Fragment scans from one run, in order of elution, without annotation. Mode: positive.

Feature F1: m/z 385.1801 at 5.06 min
101.0596 424
109.0643 410
119.0828 380
133.1026 805
143.0856 673
145.1003 377
147.1169 736
159.1156 421
161.1339 750
180.1045 490
181.0836 403
196.1324 403
226.0980 432
249.0933 432
253.1963 999
266.1533 633
266.1857 410
284.1648 487

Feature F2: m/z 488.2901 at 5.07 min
110.0716 59
178.0991 250
179.1026 35
180.1027 38
184.1096 72
196.1101 999
197.1130 105
488.2907 173

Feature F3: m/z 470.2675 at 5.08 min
126.0913 41
166.0872 77
178.0864 25
180.1024 51
194.0821 24
272.1526 23
285.1613 42
303.1718 24
344.1749 60
345.1834 999
346.1859 177
347.1892 29
470.2679 540

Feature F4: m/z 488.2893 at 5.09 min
110.0711 60
168.1016 24
178.0980 293
179.1010 39
180.1035 65
184.1088 62
196.1095 999
197.1120 111
345.1468 65
361.1855 21
488.2889 191

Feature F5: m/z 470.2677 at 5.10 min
126.0912 49
166.0867 116
178.0862 29
180.1029 79
194.0821 29
271.1456 21
272.1526 27
285.1613 58
303.1724 27
344.1743 71
345.1829 999
346.1855 231
347.1872 28
470.2667 471

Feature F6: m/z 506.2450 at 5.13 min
110.0689 20
126.0928 28
138.0943 20
156.0596 132
168.1017 36
180.1022 410
181.1051 49
202.0657 999
203.0673 73
204.0612 55
361.1783 36
381.1446 73

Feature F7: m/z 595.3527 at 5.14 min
126.0929 118
147.1144 57
159.0884 68
166.0863 65
168.1015 97
178.1316 57
180.1025 339
225.1276 63
292.1100 81
303.1712 999
304.1750 148
305.1769 80
311.1340 58
344.1946 88
469.2841 96
470.2660 144
593.3213 94
595.3450 99

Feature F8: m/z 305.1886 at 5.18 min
94.0667 62
95.0869 54
108.0809 102
119.0888 60
120.0799 121
121.0895 119
124.0774 77
135.1145 60
138.0936 202
145.0997 55
162.0938 47
167.0914 62
180.1030 999
180.1302 48
181.1049 150
217.1325 76
218.1242 63
225.1246 51

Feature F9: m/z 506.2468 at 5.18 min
120.0825 49
126.0893 50
137.0666 34
138.0942 41
156.0599 110
180.1036 499
181.1048 168
196.0750 34
202.0661 999
203.0680 95
204.0621 42
210.1256 65
211.1240 31
212.1237 35
295.1485 32
305.1842 47
361.1389 37
381.1469 137

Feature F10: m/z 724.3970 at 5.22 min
126.0904 34
166.0870 35
180.1048 116
293.0934 32
299.1372 34
307.1300 30
309.1454 46
429.1539 29
472.2139 30
473.2162 62
474.2292 220
475.2279 56
598.3113 43
599.3137 692
600.3145 201
601.3178 74
722.3795 81
724.3961 999

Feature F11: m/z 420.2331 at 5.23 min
126.0928 41
130.0662 24
180.0836 28
207.0941 136
208.0970 30
235.1247 44
236.1326 29
295.1482 999
296.1506 204
297.1525 26
420.2319 38

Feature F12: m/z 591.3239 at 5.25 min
168.1008 220
180.1037 810
272.1523 239
297.1649 622
298.1702 859
299.1789 301
301.1554 274
343.1700 899
344.1748 252
345.1766 203
421.2410 268
422.2484 192
423.2546 185
466.2366 815
467.2394 325
468.2488 216
470.2684 181
591.3218 999

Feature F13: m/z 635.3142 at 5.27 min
180.1032 45
343.1328 302
344.1355 47
450.2061 28
492.2181 33
510.2301 999
511.2335 345
512.2376 63
513.2394 21
635.3152 301

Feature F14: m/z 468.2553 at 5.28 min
175.0699 211
177.1046 320
180.1042 805
242.1119 384
243.1188 220
244.1276 999
256.1284 776
257.1317 217
258.1435 945
268.1284 254
286.1386 831
345.1491 197
362.1381 425
364.1175 601
390.1870 485
408.1437 839
409.1464 227
432.1435 622

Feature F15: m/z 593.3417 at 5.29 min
166.0905 34
180.1043 50
285.1621 24
301.1591 36
343.1710 999
344.1772 605
345.1845 442
346.1881 107
466.2394 89
467.2453 68
468.2565 460
469.2596 203
470.2712 246
471.2737 57
591.3251 129
593.3421 504

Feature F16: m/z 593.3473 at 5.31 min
271.1498 20
285.1660 25
343.1737 574
344.1819 999
345.1846 243
346.1859 32
468.2591 202
469.2656 179
470.2698 51
593.3467 348

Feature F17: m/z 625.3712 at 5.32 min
180.1046 87
289.1606 38
301.1592 140
329.1565 66
343.1729 179
344.1799 453
345.1832 119
373.1817 44
466.2424 100
467.2467 52
468.2584 999
469.2631 380
470.2663 77
593.3450 717
594.3493 301
595.3507 74
622.0405 189
623.0439 66

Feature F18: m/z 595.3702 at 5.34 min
126.0945 81
166.0907 148
180.1065 97
285.1667 63
303.1777 60
343.1750 568
344.1836 850
345.1914 806
346.1935 410
347.1945 54
468.2607 180
469.2675 244
470.2809 999
470.9917 42
471.2817 821
472.2826 149
593.3488 338
595.3672 774

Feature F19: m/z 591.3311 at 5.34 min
126.0942 31
166.0906 70
180.1063 41
271.1509 34
285.1667 37
303.1774 35
325.1623 25
343.1753 673
344.1842 864
345.1906 763
346.1894 22
468.2609 226
469.2680 248
470.2794 999
471.2787 25

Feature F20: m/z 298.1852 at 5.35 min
124.0791 264
126.0941 356
152.0735 275
164.0757 131
166.0904 629
178.0898 272
180.1072 343
198.1196 125
211.1281 353
212.1353 379
213.1437 288
225.1444 307
226.1505 212
270.1419 135
271.1508 247
272.1561 207
285.1666 999
286.1713 240

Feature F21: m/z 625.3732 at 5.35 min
180.1061 220
181.1071 73
301.1631 160
329.1619 94
343.1748 229
344.1803 534
345.1884 170
466.2444 72
468.2593 999
469.2639 393
470.2704 94
471.2756 71
593.3486 662
594.3476 374
595.3535 135
596.3661 80
622.0417 354
623.0453 143

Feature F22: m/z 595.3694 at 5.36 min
126.0941 133
166.0904 266
178.0901 35
180.1061 128
285.1662 55
303.1771 103
327.1773 51
343.1730 92
344.1805 266
345.1918 889
345.8026 47
346.1932 510
347.1944 72
470.2809 999
470.9930 81
471.2811 915
472.2814 217
595.3660 746

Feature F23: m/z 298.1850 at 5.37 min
124.0779 236
126.0940 390
152.0731 382
166.0895 838
178.0898 290
180.1056 346
198.1198 162
211.1270 275
212.1353 320
213.1434 419
225.1436 384
226.1493 148
227.1573 160
271.1476 241
272.1565 357
273.1630 143
285.1654 999
286.1701 175

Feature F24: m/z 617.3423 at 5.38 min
148.0766 255
180.1058 252
190.0881 411
202.0889 605
281.1711 179
315.1753 395
327.1759 356
328.1782 145
345.1886 150
367.1722 198
470.2775 144
471.2799 192
490.2626 193
492.2555 963
493.2590 273
595.3566 217
615.3491 144
617.3442 999

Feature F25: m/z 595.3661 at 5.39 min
126.0933 88
166.0894 185
178.0894 23
180.1049 109
285.1647 39
303.1755 69
327.1757 34
343.1699 23
344.1786 104
345.1895 804
345.7998 29
346.1911 392
347.1925 51
470.2773 999
470.9883 44
471.2779 837
472.2784 144
595.3625 776

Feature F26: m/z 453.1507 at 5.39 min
153.0720 37
178.0805 79
179.0852 26
180.0836 193
181.0865 33
190.0685 134
191.0742 42
192.0722 47
201.0464 27
205.0800 21
206.0877 85
207.0953 999
208.0983 143
219.0561 40
235.1019 238
236.1040 36

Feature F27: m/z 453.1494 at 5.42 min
153.0720 44
178.0794 79
179.0841 25
180.0834 174
181.0859 27
190.0676 173
191.0735 50
192.0716 41
201.0447 30
206.0865 105
207.0951 999
208.0977 135
219.0554 28
235.1014 192
236.1030 32

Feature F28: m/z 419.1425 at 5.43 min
126.0958 181
148.0820 157
150.0964 230
161.1369 161
166.0837 284
168.1007 157
180.1027 704
206.0877 170
207.0941 258
231.1327 151
232.0990 222
243.0640 153
250.1512 235
279.1226 154
292.1142 236
295.1483 999
296.1503 251
345.1789 174

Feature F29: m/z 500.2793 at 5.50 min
166.0878 238
168.1049 224
180.1024 999
197.1635 204
200.1406 201
206.1200 210
208.0933 344
210.1210 230
273.1219 246
317.1154 290
317.1695 201
335.1321 201
343.1248 210
345.1460 342
345.1777 254
361.1406 282
375.1895 201
436.1950 209

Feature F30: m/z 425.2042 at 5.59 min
108.0781 241
168.1045 646
180.1046 332
192.1028 230
201.0598 285
207.0939 347
242.1174 383
243.1474 235
255.1497 296
257.1637 457
261.1550 251
298.1126 291
302.1395 267
315.1671 999
316.1687 363
344.1731 232
390.2735 249
423.1926 267

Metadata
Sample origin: Homo sapiens
Instrument: maXis
Study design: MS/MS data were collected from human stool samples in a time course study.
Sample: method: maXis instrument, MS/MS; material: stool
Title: Human Stool Study from Human Stool
Tags: Human, Time Course, Stool
